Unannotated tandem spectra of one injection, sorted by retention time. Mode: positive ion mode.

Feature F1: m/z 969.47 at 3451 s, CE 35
mz,intensity
454.97,32
644.17,24
645.41,78
806.99,100
840.40,33
887.91,45
910.58,35
950.21,44
951.05,81
960.31,23

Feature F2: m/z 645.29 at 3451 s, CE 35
mz,intensity
407.39,5
417.23,7
425.17,5
435.21,33
453.23,100
471.25,11
599.27,4
609.30,34
627.18,53

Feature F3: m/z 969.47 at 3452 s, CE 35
mz,intensity
430.32,9
504.70,11
621.30,9
659.35,10
685.21,15
703.41,16
823.06,13
841.20,100
951.66,24
952.66,47

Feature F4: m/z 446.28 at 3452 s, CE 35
mz,intensity
135.95,100
275.25,8
293.16,7
428.25,51

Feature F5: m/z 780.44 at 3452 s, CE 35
mz,intensity
471.17,26
530.38,36
601.42,11
618.41,13
691.37,13
692.35,6
709.46,8
762.41,82
763.46,100
764.56,15

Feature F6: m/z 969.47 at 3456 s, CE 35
mz,intensity
581.45,17
644.55,14
645.34,54
786.34,30
789.25,14
807.02,100
840.32,24
950.91,43
951.59,36
960.28,18

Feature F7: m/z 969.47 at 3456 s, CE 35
mz,intensity
486.87,8
574.51,10
660.21,8
683.26,9
703.22,17
778.20,9
841.30,100
897.21,10
940.43,9
952.30,37

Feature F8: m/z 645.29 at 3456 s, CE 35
mz,intensity
269.08,4
407.21,7
417.32,7
425.18,5
435.31,41
453.17,100
471.22,6
609.26,36
626.58,5
627.34,42

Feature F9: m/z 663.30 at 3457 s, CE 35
mz,intensity
436.32,39
453.10,58
454.23,73
471.14,33
472.34,81
579.20,43
628.05,40
645.97,100
646.65,21
655.34,29

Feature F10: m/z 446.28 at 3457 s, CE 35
mz,intensity
135.90,100
275.18,9
293.12,8
428.29,46

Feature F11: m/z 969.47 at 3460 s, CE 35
mz,intensity
645.49,23
702.29,18
711.66,16
755.59,27
807.13,100
822.13,21
840.25,23
933.18,26
937.32,23
951.50,64

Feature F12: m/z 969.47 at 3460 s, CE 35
mz,intensity
425.51,9
487.32,20
504.77,14
800.40,10
823.53,11
841.22,100
864.17,8
895.38,16
908.70,9
952.16,55

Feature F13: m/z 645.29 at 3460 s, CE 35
mz,intensity
269.16,5
407.32,7
417.28,11
425.21,5
435.22,41
453.19,100
471.16,9
609.22,44
626.78,18
627.38,42

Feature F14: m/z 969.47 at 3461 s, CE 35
mz,intensity
426.26,18
505.24,21
739.47,22
809.41,30
824.39,22
842.35,100
846.84,14
875.87,14
952.62,24
954.04,17

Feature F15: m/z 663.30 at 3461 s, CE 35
mz,intensity
254.94,9
435.20,9
453.19,26
454.21,44
472.10,100
490.18,12
546.34,10
571.62,12
628.02,21
646.28,91

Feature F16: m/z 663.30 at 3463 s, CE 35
mz,intensity
407.33,4
425.14,9
435.34,22
453.21,52
471.12,100
489.16,4
609.26,8
627.15,35
644.71,30
645.35,54

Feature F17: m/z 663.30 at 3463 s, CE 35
mz,intensity
418.30,11
435.76,12
436.42,15
454.18,19
472.12,50
489.72,18
628.24,43
645.49,17
646.30,100
647.05,11

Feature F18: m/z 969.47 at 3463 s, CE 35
mz,intensity
487.21,48
505.21,34
531.10,30
743.95,27
809.66,28
841.01,42
842.29,100
890.12,41
939.19,47
943.78,28

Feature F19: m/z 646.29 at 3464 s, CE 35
mz,intensity
408.32,12
435.21,27
436.20,56
453.13,46
454.19,100
467.35,14
609.49,13
610.23,65
627.52,21
628.22,76

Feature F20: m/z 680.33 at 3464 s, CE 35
mz,intensity
435.29,17
453.22,100
470.31,12
471.13,44
609.19,31
635.59,7
644.33,15
645.16,40
662.20,35
663.18,41

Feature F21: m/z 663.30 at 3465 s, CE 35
mz,intensity
255.13,5
425.19,7
435.15,18
453.21,60
471.10,100
489.25,8
609.29,7
627.33,47
644.52,31
645.25,89

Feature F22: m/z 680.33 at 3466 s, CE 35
mz,intensity
435.28,22
453.25,84
471.21,51
521.33,18
584.47,9
609.27,12
627.03,27
645.05,100
662.29,36
662.96,39

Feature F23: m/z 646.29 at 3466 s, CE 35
mz,intensity
418.26,11
435.25,22
436.30,66
453.25,45
454.18,100
472.23,18
478.45,12
600.30,11
610.24,62
628.21,80

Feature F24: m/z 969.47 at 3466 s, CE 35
mz,intensity
487.17,28
506.22,16
581.61,23
824.40,14
841.12,18
842.21,100
873.65,17
896.37,22
953.17,35
962.66,15

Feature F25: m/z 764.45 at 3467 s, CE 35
mz,intensity
512.33,100
513.42,23
514.40,28
543.36,16
583.49,6
602.44,5
704.46,6
745.60,11
746.47,27
747.43,25

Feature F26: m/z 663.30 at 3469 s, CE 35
mz,intensity
425.20,6
435.20,14
453.25,56
471.08,94
489.13,7
609.23,5
626.51,4
627.29,40
645.08,100

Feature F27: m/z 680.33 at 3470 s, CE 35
mz,intensity
435.29,22
453.21,98
470.29,13
471.17,100
626.92,27
645.00,82
645.72,17
661.96,59
663.00,74
670.77,24

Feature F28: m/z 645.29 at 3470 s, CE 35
mz,intensity
418.35,15
435.15,18
436.27,45
453.17,34
454.18,100
472.31,9
478.52,10
610.26,66
627.52,16
628.22,86

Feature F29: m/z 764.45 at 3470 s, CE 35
mz,intensity
512.36,100
513.37,29
514.42,54
543.36,62
584.48,10
602.51,13
704.49,11
745.59,16
746.49,67
747.44,57

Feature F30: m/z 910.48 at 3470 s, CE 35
mz,intensity
378.44,7
396.35,34
438.32,6
456.23,81
506.23,6
618.37,11
764.37,100
850.39,31
878.26,9
892.46,7

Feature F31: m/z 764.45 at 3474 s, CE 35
mz,intensity
222.15,13
512.36,50
513.32,16
514.36,44
526.40,14
543.38,100
602.53,12
745.39,25
746.49,85
747.43,62

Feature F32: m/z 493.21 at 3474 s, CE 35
mz,intensity
230.08,77
255.12,35
259.22,39
283.32,39
293.28,77
301.09,100
449.33,26
463.41,24
474.54,75
475.20,93

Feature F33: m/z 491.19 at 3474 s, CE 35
mz,intensity
241.08,26
281.16,100
298.97,45
379.39,11
435.21,13
445.29,13
447.24,10
463.87,12
472.26,29
473.36,32

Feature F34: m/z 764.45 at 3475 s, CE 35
mz,intensity
474.34,35
514.40,100
515.41,26
528.31,29
543.32,24
544.40,51
545.37,87
747.49,46
748.46,82
749.48,53

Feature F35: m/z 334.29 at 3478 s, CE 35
mz,intensity
280.25,3
298.26,19
316.24,100

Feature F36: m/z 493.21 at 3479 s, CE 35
mz,intensity
189.03,30
230.14,91
259.10,21
273.02,34
283.05,50
293.17,30
301.20,56
474.52,34
475.26,100
484.20,21

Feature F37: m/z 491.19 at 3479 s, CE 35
mz,intensity
241.20,9
245.22,10
263.08,18
281.01,100
299.09,54
354.14,23
371.28,12
445.38,11
447.46,9
473.34,33

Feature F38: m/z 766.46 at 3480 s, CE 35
mz,intensity
474.31,17
513.41,15
514.42,57
527.35,12
528.32,31
544.41,29
545.39,100
747.40,37
748.49,72
749.47,47

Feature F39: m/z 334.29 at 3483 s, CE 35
mz,intensity
298.25,17
316.22,100

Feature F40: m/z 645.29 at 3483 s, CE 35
mz,intensity
269.21,4
407.30,8
417.32,8
425.19,3
435.27,46
453.19,100
471.24,10
581.07,3
609.22,46
627.13,69

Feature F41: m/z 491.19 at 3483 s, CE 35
mz,intensity
199.03,11
281.18,100
299.07,82
329.37,10
354.11,12
401.39,18
432.74,11
445.40,20
472.43,13
473.35,30

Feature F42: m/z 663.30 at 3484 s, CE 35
mz,intensity
436.28,15
453.25,16
454.05,38
472.12,51
493.26,14
533.38,21
610.27,33
628.33,50
645.65,24
646.34,100

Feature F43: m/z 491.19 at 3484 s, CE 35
mz,intensity
259.13,27
272.93,40
283.27,49
293.22,45
300.97,75
319.04,21
447.36,36
474.42,86
475.38,100
484.03,45

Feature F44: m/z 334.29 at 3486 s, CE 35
mz,intensity
280.25,3
298.23,18
316.22,100

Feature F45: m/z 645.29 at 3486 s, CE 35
mz,intensity
269.17,7
407.21,9
417.27,10
435.30,47
453.17,100
471.22,7
599.21,10
609.22,54
626.59,9
627.21,67

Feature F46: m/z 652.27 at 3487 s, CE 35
mz,intensity
402.11,6
469.27,5
505.32,100
598.28,3

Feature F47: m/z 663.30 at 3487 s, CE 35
mz,intensity
454.09,41
471.16,15
472.21,65
519.95,15
533.39,11
610.35,10
628.16,22
646.29,100
647.71,20
655.24,9

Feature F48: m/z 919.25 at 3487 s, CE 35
mz,intensity
303.09,63
465.03,17
757.09,100

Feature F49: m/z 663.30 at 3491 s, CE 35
mz,intensity
239.22,6
393.08,7
435.20,6
453.19,39
471.13,53
488.96,10
609.35,6
617.24,9
627.23,36
645.18,100

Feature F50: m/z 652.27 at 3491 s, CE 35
mz,intensity
402.16,5
469.31,5
505.22,100
598.21,4

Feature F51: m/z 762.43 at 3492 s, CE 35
mz,intensity
512.31,15
526.29,6
673.40,10
691.35,6
726.43,5
727.42,7
743.89,7
744.49,90
745.44,100
746.50,20

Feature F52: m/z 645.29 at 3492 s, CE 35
mz,intensity
269.16,7
407.12,5
417.26,9
425.32,8
435.26,63
453.19,100
471.22,10
599.30,7
609.27,41
627.16,80

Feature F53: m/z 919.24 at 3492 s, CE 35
mz,intensity
303.02,56
465.06,22
757.04,100

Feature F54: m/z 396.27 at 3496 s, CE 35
mz,intensity
185.07,4
237.08,14
275.24,41
293.16,100
378.20,23

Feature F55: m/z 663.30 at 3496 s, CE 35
mz,intensity
389.32,7
435.28,17
453.25,43
471.01,57
532.48,15
609.16,16
627.15,62
644.54,15
645.29,100
649.19,7

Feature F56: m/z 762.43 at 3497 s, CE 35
mz,intensity
470.29,5
471.28,5
512.33,10
526.41,6
673.27,9
691.38,4
726.44,5
744.43,94
745.46,100
746.41,20

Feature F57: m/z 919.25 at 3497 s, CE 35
mz,intensity
303.08,66
465.08,26
757.05,100

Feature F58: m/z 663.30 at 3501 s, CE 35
mz,intensity
351.25,9
407.17,11
453.21,32
471.14,35
509.04,10
539.41,12
609.21,12
627.19,38
645.05,100
646.13,10

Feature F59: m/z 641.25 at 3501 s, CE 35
mz,intensity
623.10,100

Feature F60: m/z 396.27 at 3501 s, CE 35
mz,intensity
277.26,6
295.18,100
328.37,5
380.27,16

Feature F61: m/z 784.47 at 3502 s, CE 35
mz,intensity
222.08,21
472.27,18
473.27,89
532.35,100
533.36,23
546.47,18
563.46,75
765.60,35
766.51,95
767.46,70

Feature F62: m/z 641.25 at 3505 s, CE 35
mz,intensity
623.10,100

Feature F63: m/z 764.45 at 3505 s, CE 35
mz,intensity
494.31,11
512.28,100
513.34,28
514.36,11
543.31,22
583.40,10
695.44,7
745.64,28
746.47,67
747.42,32

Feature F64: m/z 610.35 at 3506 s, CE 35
mz,intensity
220.10,33
333.20,23
453.30,8
470.38,13
471.23,56
535.44,7
575.43,7
592.37,81
593.37,100
594.31,11

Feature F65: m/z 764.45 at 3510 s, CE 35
mz,intensity
473.35,7
494.41,12
512.35,100
513.37,17
543.40,8
583.44,7
695.41,6
745.42,16
746.43,65
747.46,27

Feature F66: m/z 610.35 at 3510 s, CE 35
mz,intensity
220.05,56
328.23,12
333.27,26
453.36,9
470.33,12
471.30,100
521.34,9
592.35,78
593.33,99
594.37,11

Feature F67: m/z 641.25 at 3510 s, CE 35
mz,intensity
623.10,100

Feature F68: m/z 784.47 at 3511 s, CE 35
mz,intensity
472.24,13
473.27,100
474.37,13
532.39,30
546.25,14
563.35,39
748.46,17
765.52,20
766.47,89
767.48,44

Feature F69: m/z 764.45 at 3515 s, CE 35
mz,intensity
222.09,8
472.33,8
473.33,11
512.31,61
513.35,14
525.34,9
543.35,45
745.34,12
746.41,100
747.49,36

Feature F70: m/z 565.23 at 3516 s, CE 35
mz,intensity
267.16,10
355.11,100
372.63,43
373.26,74
521.34,14
538.03,8
546.70,40
547.40,24
549.61,10
556.43,13

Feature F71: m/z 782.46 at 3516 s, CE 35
mz,intensity
471.17,56
472.26,7
693.43,19
694.46,8
711.35,14
746.49,9
763.82,14
764.48,93
765.46,100
766.47,17

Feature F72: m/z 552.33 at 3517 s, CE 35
mz,intensity
183.95,100
360.21,6
412.23,11
434.24,11
452.22,58
516.31,7
534.25,53

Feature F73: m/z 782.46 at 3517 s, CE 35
mz,intensity
471.29,9
472.39,16
473.31,80
532.39,21
563.42,20
712.59,8
748.54,17
765.48,29
766.47,100
767.50,35

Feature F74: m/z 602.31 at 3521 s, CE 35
mz,intensity
352.25,4
370.19,3
455.29,100

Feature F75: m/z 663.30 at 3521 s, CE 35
mz,intensity
407.27,9
435.16,13
453.17,19
471.13,22
601.93,7
617.47,6
627.26,76
644.67,31
645.34,100
654.08,14

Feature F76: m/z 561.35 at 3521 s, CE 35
mz,intensity
251.15,45
275.19,16
293.18,51
409.30,9
419.26,41
437.26,92
455.30,100
502.39,21
543.31,50
544.36,52

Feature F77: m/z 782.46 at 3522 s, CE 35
mz,intensity
471.24,48
472.31,10
532.38,9
693.41,18
694.52,10
711.48,9
746.55,15
764.42,100
765.46,91
766.54,16

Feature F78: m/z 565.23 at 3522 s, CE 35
mz,intensity
355.18,100
372.45,12
373.14,86
441.53,10
505.42,7
521.29,24
529.19,11
546.38,22
547.31,47
548.24,9

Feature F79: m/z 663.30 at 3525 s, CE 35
mz,intensity
281.20,7
299.36,3
435.25,13
453.27,28
471.18,14
609.11,6
627.25,39
631.34,3
644.44,6
645.11,100

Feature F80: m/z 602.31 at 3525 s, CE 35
mz,intensity
352.25,4
370.20,4
455.35,100

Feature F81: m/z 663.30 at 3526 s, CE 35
mz,intensity
293.37,7
435.85,7
436.65,10
454.03,19
547.87,6
596.17,8
610.21,17
628.29,42
646.14,100
648.15,8

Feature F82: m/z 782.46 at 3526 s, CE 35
mz,intensity
471.25,42
472.33,14
532.51,12
693.39,20
711.40,14
746.42,12
763.57,9
764.50,100
765.45,83
766.47,16

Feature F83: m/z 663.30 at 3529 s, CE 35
mz,intensity
281.14,11
417.18,3
427.27,5
435.20,14
453.08,26
471.09,10
609.18,6
627.29,45
644.48,11
645.22,100

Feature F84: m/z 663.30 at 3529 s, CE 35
mz,intensity
430.40,6
458.08,7
472.16,13
582.77,7
583.94,7
610.52,6
628.18,46
645.49,20
646.24,100
648.18,11

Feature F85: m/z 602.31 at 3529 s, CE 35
mz,intensity
352.37,4
370.24,4
455.34,100

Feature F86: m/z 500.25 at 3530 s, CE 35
mz,intensity
235.12,21
293.20,18
386.29,22
404.23,12
455.36,16
464.99,37
465.60,18
468.34,19
482.40,100
491.19,21

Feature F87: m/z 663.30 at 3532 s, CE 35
mz,intensity
282.21,5
435.12,6
453.25,13
454.13,21
488.17,6
567.82,6
610.37,14
628.23,59
645.62,40
646.29,100

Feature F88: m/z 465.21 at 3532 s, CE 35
mz,intensity
235.11,51
301.17,28
303.15,57
325.27,19
343.18,35
379.31,27
387.24,17
420.63,16
421.32,83
447.23,100

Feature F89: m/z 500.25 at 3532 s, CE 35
mz,intensity
248.95,25
260.10,21
357.39,20
382.58,23
404.86,22
419.28,40
440.43,48
464.13,30
465.15,95
482.53,100

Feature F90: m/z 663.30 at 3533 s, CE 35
mz,intensity
437.33,7
454.59,9
455.36,15
473.14,28
490.95,8
606.75,11
611.26,7
621.43,33
629.37,20
647.08,100

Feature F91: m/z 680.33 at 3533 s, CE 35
mz,intensity
306.98,20
331.27,14
351.40,18
452.84,35
525.56,15
587.51,17
644.66,29
661.60,29
662.42,100
663.23,36

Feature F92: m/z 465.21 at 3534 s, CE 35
mz,intensity
217.10,15
235.12,33
259.17,17
301.23,26
303.11,36
325.32,15
343.17,21
379.36,25
421.20,100
447.24,71

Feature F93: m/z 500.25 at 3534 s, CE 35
mz,intensity
235.23,27
261.98,36
293.15,32
371.55,31
410.00,26
418.92,36
465.03,64
481.66,29
482.59,100
491.27,37

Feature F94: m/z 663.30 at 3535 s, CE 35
mz,intensity
437.02,11
455.11,40
472.52,13
473.22,49
568.22,17
591.63,15
620.87,15
621.53,36
629.25,60
647.03,100

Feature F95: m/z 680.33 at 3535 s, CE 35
mz,intensity
202.10,11
309.39,11
351.13,27
470.66,24
515.46,19
627.32,19
644.46,27
661.31,30
662.42,92
663.12,100

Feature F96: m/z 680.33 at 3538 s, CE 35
mz,intensity
281.21,18
351.08,45
352.19,39
473.12,24
514.94,20
515.90,48
583.81,23
644.70,35
661.53,20
662.67,100

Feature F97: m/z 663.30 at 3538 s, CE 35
mz,intensity
283.27,12
454.33,14
455.29,24
473.23,33
611.31,17
621.19,37
628.69,18
629.36,52
647.17,100
656.14,11

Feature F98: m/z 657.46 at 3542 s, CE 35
mz,intensity
425.35,37
441.24,44
465.37,44
477.24,87
495.40,55
596.83,70
625.18,71
639.23,100
645.43,37
649.00,56

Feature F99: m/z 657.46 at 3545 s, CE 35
mz,intensity
293.38,21
441.30,41
459.40,27
465.18,20
495.42,24
517.75,19
583.59,21
597.40,46
625.27,26
639.21,100

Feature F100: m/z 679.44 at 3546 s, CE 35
mz,intensity
232.05,6
307.01,21
315.28,8
333.00,19
351.25,100
469.15,18
515.25,30
635.00,7
643.07,8
661.22,23

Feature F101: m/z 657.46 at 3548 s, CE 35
mz,intensity
333.20,16
385.13,24
441.32,26
459.28,20
477.32,13
495.23,19
597.18,34
613.52,12
625.15,100
639.20,42

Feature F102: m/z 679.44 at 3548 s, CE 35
mz,intensity
306.88,41
315.17,26
333.14,16
351.19,100
469.30,10
487.34,12
514.48,11
515.14,24
643.47,11
661.06,48

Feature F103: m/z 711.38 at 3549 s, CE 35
mz,intensity
227.00,8
267.03,3
347.13,17
365.11,13
383.04,100
554.95,7
693.20,3

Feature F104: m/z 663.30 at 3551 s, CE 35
mz,intensity
281.13,6
435.27,14
453.23,24
471.11,17
489.06,7
619.38,6
626.62,9
627.32,60
631.35,25
645.09,100

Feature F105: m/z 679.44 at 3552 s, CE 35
mz,intensity
306.96,18
315.19,23
333.21,20
351.13,100
469.09,23
487.15,9
589.17,9
635.32,17
643.03,11
661.17,48

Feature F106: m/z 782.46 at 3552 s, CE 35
mz,intensity
471.24,18
532.40,32
603.55,9
620.49,8
693.39,27
694.42,13
711.42,10
764.45,89
765.51,100
766.42,19

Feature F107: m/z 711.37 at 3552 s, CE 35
mz,intensity
226.97,10
267.10,4
347.21,16
365.09,16
382.35,14
383.12,100
554.88,6
693.20,4

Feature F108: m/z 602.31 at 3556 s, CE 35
mz,intensity
352.24,3
370.26,3
455.25,100

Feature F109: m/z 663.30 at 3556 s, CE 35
mz,intensity
281.12,12
435.28,13
453.14,47
471.12,45
489.20,11
609.39,11
627.36,100
631.13,41
644.57,30
645.25,89

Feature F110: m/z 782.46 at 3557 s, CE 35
mz,intensity
471.29,13
532.35,25
603.58,7
693.42,18
694.40,12
711.47,9
746.58,5
764.51,87
765.46,100
766.45,16

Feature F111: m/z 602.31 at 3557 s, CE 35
mz,intensity
371.24,3
455.30,37
456.26,100

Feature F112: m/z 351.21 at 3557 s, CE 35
mz,intensity
195.01,68
235.12,7
255.27,6
259.32,6
263.34,7
264.12,14
281.18,43
315.16,11
333.19,100
342.09,15

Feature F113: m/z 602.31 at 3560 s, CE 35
mz,intensity
370.21,3
455.29,100

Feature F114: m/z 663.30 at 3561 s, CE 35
mz,intensity
280.96,8
435.38,10
453.12,19
471.19,27
613.10,7
619.27,7
627.17,100
631.21,28
644.64,17
645.30,69

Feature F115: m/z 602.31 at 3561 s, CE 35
mz,intensity
353.32,3
371.22,3
455.40,47
456.27,100

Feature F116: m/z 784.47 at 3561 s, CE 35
mz,intensity
472.46,18
473.30,77
532.33,87
533.33,21
546.38,12
563.42,53
603.44,9
765.65,58
766.50,100
767.50,53

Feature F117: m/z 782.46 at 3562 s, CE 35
mz,intensity
471.25,23
532.39,33
603.45,9
620.43,10
693.43,12
694.45,9
711.41,9
764.51,89
765.49,100
766.46,16

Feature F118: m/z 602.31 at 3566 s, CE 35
mz,intensity
370.26,3
455.29,100

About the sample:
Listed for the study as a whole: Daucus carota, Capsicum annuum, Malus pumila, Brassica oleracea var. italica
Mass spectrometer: LTQ-FT (Thermo Fisher Scientific)
Sample: isolate: KDRI2022_SE62_KP006; tissue: fruit; organism: Solanum melongena
Dataset: LC-MS analysis of 15 vegetables and fruits
Repository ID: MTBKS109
